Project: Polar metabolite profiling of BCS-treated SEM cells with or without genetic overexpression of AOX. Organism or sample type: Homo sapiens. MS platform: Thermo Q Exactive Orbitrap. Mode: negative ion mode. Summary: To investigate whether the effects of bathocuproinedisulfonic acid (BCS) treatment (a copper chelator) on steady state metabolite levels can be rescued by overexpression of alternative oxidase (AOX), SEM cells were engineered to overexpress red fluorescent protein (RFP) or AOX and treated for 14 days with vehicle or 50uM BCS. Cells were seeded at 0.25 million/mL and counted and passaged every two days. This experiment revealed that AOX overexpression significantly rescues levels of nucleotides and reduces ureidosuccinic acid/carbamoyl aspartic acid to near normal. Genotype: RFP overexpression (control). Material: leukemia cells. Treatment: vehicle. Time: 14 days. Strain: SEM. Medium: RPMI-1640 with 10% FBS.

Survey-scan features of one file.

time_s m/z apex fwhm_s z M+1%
105 911.570 4.3e5 6 - -
105 456.274 2.6e5 7 - -
105 774.539 2.4e5 6 - -
105 594.380 1.3e5 6 - -
105 859.538 1.3e5 6 - -
105 915.598 1.3e5 6 - -
105 595.387 1.1e5 6 2 52
105 500.300 8.7e4 4 - -
105 433.141 8.0e4 3 - -
105 871.542 6.9e4 6 - -
105 593.373 6.8e4 6 2 47
105 633.198 6.7e4 5 - -
105 673.267 6.1e4 6 - -
105 506.271 6.0e4 4 - -
105 617.202 5.7e4 5 - -
106 434.309 5.9e5 6 1 27
106 463.265 1.3e5 4 - -
106 367.358 6.6e4 3 - -
106 786.534 9.0e5 7 1 50
106 810.534 9.0e5 7 1 46
106 863.572 8.9e5 7 1 47
106 838.567 8.0e5 7 - -
106 760.519 7.8e5 10 1 59
106 861.557 7.0e5 7 1 57
106 626.273 6.5e5 7 1 31
106 812.549 6.5e5 9 1 56
106 98.398 3.8e5 6 - -
106 857.525 3.2e5 7 - -
106 909.555 2.5e5 6 - -
106 840.578 1.8e5 6 - -
106 337.185 1.3e5 4 - -
106 254.249 9.9e4 3 - -
106 337.312 9.0e4 4 - -
106 352.286 7.3e4 4 - -
107 282.280 7.4e5 4 1 26
107 393.769 4.8e5 7 - -
108 750.550 1.0e6 18 - -
108 183.011 1.0e6 10 - -
108 764.529 9.5e5 7 - -
108 722.516 7.6e5 10 - -
